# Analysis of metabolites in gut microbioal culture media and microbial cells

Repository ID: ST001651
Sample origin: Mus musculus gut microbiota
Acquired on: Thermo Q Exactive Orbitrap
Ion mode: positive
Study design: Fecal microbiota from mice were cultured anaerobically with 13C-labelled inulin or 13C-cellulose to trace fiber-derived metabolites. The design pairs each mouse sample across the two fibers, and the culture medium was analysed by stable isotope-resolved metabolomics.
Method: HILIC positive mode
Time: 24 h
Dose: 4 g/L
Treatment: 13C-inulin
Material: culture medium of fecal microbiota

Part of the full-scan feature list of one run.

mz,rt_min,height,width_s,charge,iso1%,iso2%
474.3038,6.66,4.2e6,19,-,-,-
185.0555,6.66,2.4e6,11,-,-,-
165.1385,6.66,2.1e6,13,1,13,-
144.0654,6.66,2.0e6,26,-,-,-
273.0897,6.66,1.9e6,9,-,-,-
473.3003,6.66,1.9e6,17,-,-,-
198.0871,6.66,1.6e6,9,-,-,-
347.2013,6.66,1.6e6,11,-,-,-
200.0939,6.66,1.5e6,6,-,-,-
227.1023,6.66,1.1e6,13,-,-,-
315.1114,6.66,9.5e5,7,-,-,-
162.0218,6.66,8.6e5,30,-,-,-
226.1070,6.66,7.7e5,7,-,-,-
345.1945,6.66,7.0e5,10,-,-,-
309.0900,6.66,6.7e5,6,-,-,-
317.1336,6.68,5.7e6,9,1,16,-
157.0606,6.68,2.5e6,16,-,-,-
350.2112,6.68,2.4e6,11,1,11,-
267.1004,6.68,2.3e6,7,-,-,-
107.0495,6.68,2.1e6,30,-,-,-
307.0952,6.68,2.1e6,10,-,-,-
446.2420,6.68,1.6e6,9,-,-,-
243.1489,6.68,1.4e6,10,-,-,-
346.1969,6.68,1.3e6,7,-,-,-
248.1124,6.68,1.0e6,13,-,-,-
434.2121,6.68,1.0e6,7,-,-,-
196.0965,6.68,9.7e5,9,-,-,-
294.1539,6.68,9.6e5,10,-,-,-
415.2178,6.68,8.7e5,13,-,-,-
360.1868,6.68,8.5e5,9,-,-,-
161.0920,6.68,7.6e5,9,-,-,-
129.0753,6.71,5.1e6,6,-,-,-
445.1917,6.71,3.7e6,9,1,20,-
130.0497,6.71,3.7e6,6,-,-,-
141.0203,6.71,3.0e6,9,-,-,-
449.1687,6.71,2.8e6,10,1,28,-
546.2514,6.71,1.8e6,9,-,-,-
289.0847,6.71,1.4e6,14,-,-,-
163.0987,6.71,9.8e5,7,-,-,-
383.8636,6.71,8.0e5,10,-,-,-
445.2574,6.71,7.4e5,9,-,-,-
232.1287,6.71,7.0e5,10,-,-,-
436.2188,6.71,6.9e5,9,-,-,-
371.1258,6.71,6.3e5,7,-,-,-
86.0969,6.73,5.7e6,23,-,-,-
479.1795,6.73,5.7e6,9,1,25,-
358.1388,6.73,5.2e6,10,1,19,-
303.9792,6.73,2.1e6,11,-,-,-
441.2332,6.73,1.4e6,24,-,-,-
281.1239,6.73,1.4e6,9,-,-,-
378.2154,6.73,1.0e6,20,-,-,-
538.2605,6.73,9.1e5,7,-,-,-
148.0602,6.73,7.4e5,13,-,-,-
379.2185,6.73,7.3e5,24,-,-,-
444.2258,6.73,7.2e5,6,-,-,-
82.0526,6.73,6.5e5,7,-,-,-
81.0453,6.75,5.2e6,10,-,-,-
360.6863,6.75,4.8e6,13,2,50,-
124.0524,6.75,3.0e6,7,-,-,-
95.0606,6.75,2.5e6,9,-,-,-
128.0720,6.75,2.2e6,7,-,-,-
145.0792,6.75,1.9e6,7,-,-,-
326.0282,6.75,1.3e6,7,-,-,-
159.0762,6.75,1.2e6,14,-,-,-
339.1006,6.75,1.1e6,10,-,-,-
721.3669,6.75,1.1e6,7,-,-,-
282.1287,6.75,6.9e5,14,-,-,-
323.0721,6.78,3.1e6,7,-,-,-
326.1339,6.78,1.2e6,4,-,-,-
547.2490,6.78,1.1e6,9,-,-,-
519.2489,6.78,1.0e6,6,-,-,-
291.1755,6.78,1.0e6,9,-,-,-
221.0916,6.78,9.1e5,9,-,-,-
380.2217,6.78,8.2e5,13,-,-,-
375.2050,6.78,8.1e5,9,-,-,-
301.0846,6.78,7.1e5,13,-,-,-
568.2709,6.78,7.1e5,10,-,-,-
374.1367,6.78,6.7e5,16,-,-,-
346.1389,6.80,4.4e6,9,-,-,-
191.1110,6.80,3.9e6,10,-,-,-
180.9985,6.80,3.2e6,7,-,-,-
289.1176,6.80,2.9e6,9,-,-,-
191.0482,6.80,2.6e6,9,-,-,-
208.0599,6.80,2.4e6,7,-,-,-
221.1129,6.80,2.4e6,9,-,-,-
381.1870,6.80,2.2e6,9,-,-,-
229.1179,6.80,1.6e6,11,-,-,-
119.0833,6.80,1.5e6,10,-,-,-
364.1524,6.80,1.2e6,9,-,-,-
162.0548,6.80,1.1e6,6,-,-,-
300.1183,6.80,1.1e6,9,-,-,-
518.2441,6.80,1.0e6,19,-,-,-
70.0658,6.80,9.6e5,6,-,-,-
385.1706,6.80,9.0e5,9,-,-,-
108.9779,6.80,8.9e5,7,-,-,-
311.0721,6.80,8.7e5,6,-,-,-
286.1392,6.80,8.4e5,10,-,-,-
274.1395,6.80,8.1e5,14,-,-,-
313.0789,6.80,7.6e5,9,-,-,-
372.1756,6.80,7.2e5,16,-,-,-
502.2494,6.80,7.0e5,10,-,-,-
201.0867,6.80,6.9e5,16,-,-,-
328.1493,6.82,4.2e6,9,1,11,-
254.0782,6.82,3.3e6,10,-,-,-
132.0114,6.82,3.1e6,9,-,-,-
416.1474,6.82,3.0e6,10,-,-,-
132.0760,6.82,2.8e6,6,-,-,-
213.0867,6.82,2.7e6,7,-,-,-
130.0693,6.82,2.6e6,7,-,-,-
119.0162,6.82,2.4e6,7,-,-,-
231.1104,6.82,2.2e6,9,-,-,-
191.1539,6.82,2.1e6,21,-,-,-
450.1350,6.82,2.1e6,10,-,-,-
275.1023,6.82,1.9e6,6,-,-,-
268.1078,6.82,1.7e6,6,-,-,-
257.1126,6.82,1.6e6,11,-,-,-
265.1032,6.82,1.5e6,7,-,-,-
131.0726,6.82,1.5e6,6,-,-,-
455.2122,6.82,1.4e6,9,-,-,-
318.1653,6.82,1.4e6,10,-,-,-
348.1215,6.82,1.4e6,10,-,-,-
344.1808,6.82,1.3e6,11,-,-,-
187.0711,6.82,1.3e6,7,-,-,-
233.1207,6.82,1.3e6,9,-,-,-
353.2095,6.82,1.2e6,6,-,-,-
344.1265,6.82,1.2e6,7,-,-,-
229.0966,6.82,1.2e6,7,-,-,-
89.1078,6.82,1.2e6,7,-,-,-
364.9946,6.82,1.2e6,6,-,-,-
333.1106,6.82,1.1e6,6,-,-,-
377.2119,6.82,1.1e6,23,-,-,-
362.0122,6.82,1.1e6,7,-,-,-
321.9357,6.82,1.1e6,6,-,-,-
282.0460,6.82,1.1e6,7,-,-,-
271.1283,6.82,1.0e6,9,-,-,-
353.1447,6.82,1.0e6,9,-,-,-
253.1291,6.82,1.0e6,11,-,-,-
315.9793,6.82,8.6e5,7,-,-,-
211.0194,6.82,8.2e5,7,-,-,-
281.1490,6.82,8.1e5,6,-,-,-
396.0167,6.82,8.0e5,6,-,-,-
319.1491,6.82,7.9e5,6,-,-,-
151.0897,6.82,7.6e5,6,-,-,-
384.1864,6.82,7.4e5,9,-,-,-
314.0178,6.82,7.3e5,9,-,-,-
344.1446,6.82,7.2e5,6,-,-,-
160.0426,6.82,7.1e5,13,-,-,-
311.1229,6.82,7.0e5,9,-,-,-
569.2911,6.82,7.0e5,10,-,-,-
367.0979,6.82,6.8e5,7,-,-,-
238.0929,6.82,6.6e5,13,-,-,-
355.2158,6.82,6.4e5,11,-,-,-
226.1183,6.82,6.3e5,9,-,-,-
224.0774,6.85,5.2e6,9,-,-,-
146.0269,6.85,4.8e6,9,-,-,-
219.0430,6.85,4.8e6,9,-,-,-
431.2126,6.85,4.5e6,14,1,22,-
294.0569,6.85,4.5e6,9,-,-,-
202.0166,6.85,4.1e6,7,-,-,-
175.0711,6.85,4.0e6,9,-,-,-
180.0764,6.85,3.6e6,9,-,-,-
217.1177,6.85,3.6e6,7,-,-,-
269.1120,6.85,3.4e6,9,-,-,-
261.1439,6.85,3.1e6,11,-,-,-
302.1339,6.85,2.8e6,10,-,-,-
289.1597,6.85,2.7e6,9,-,-,-
304.1495,6.85,2.5e6,13,1,20,-
289.1388,6.85,2.5e6,9,-,-,-
188.0915,6.85,2.5e6,9,-,-,-
139.0501,6.85,2.4e6,7,-,-,-
313.0884,6.85,2.4e6,9,-,-,-
346.0179,6.85,2.3e6,10,-,-,-
348.1757,6.85,2.3e6,9,-,-,-
288.0297,6.85,2.2e6,9,-,-,-
265.1586,6.85,2.2e6,9,-,-,-
352.2062,6.85,2.1e6,7,-,-,-
397.1841,6.85,2.1e6,10,-,-,-
154.0497,6.85,2.1e6,9,-,-,-
177.0325,6.85,2.1e6,7,-,-,-
234.0968,6.85,2.0e6,7,-,-,-
286.0230,6.85,2.0e6,9,-,-,-
158.0447,6.85,1.9e6,7,-,-,-
196.0602,6.85,1.8e6,7,-,-,-
150.0862,6.85,1.7e6,7,-,-,-
225.0865,6.85,1.7e6,9,-,-,-
153.0406,6.85,1.7e6,7,-,-,-
275.0690,6.85,1.6e6,10,-,-,-
376.1528,6.85,1.6e6,10,-,-,-
190.1073,6.85,1.6e6,10,-,-,-
387.1864,6.85,1.6e6,9,-,-,-
254.1144,6.85,1.5e6,9,-,-,-
351.2027,6.85,1.5e6,9,-,-,-
164.0374,6.85,1.5e6,6,-,-,-
247.1284,6.85,1.4e6,10,-,-,-
100.0397,6.85,1.3e6,6,-,-,-
272.1807,6.85,1.3e6,6,-,-,-
254.0509,6.85,1.3e6,10,-,-,-
222.1249,6.85,1.3e6,6,-,-,-
168.0654,6.85,1.3e6,10,-,-,-
305.0615,6.85,1.2e6,7,-,-,-
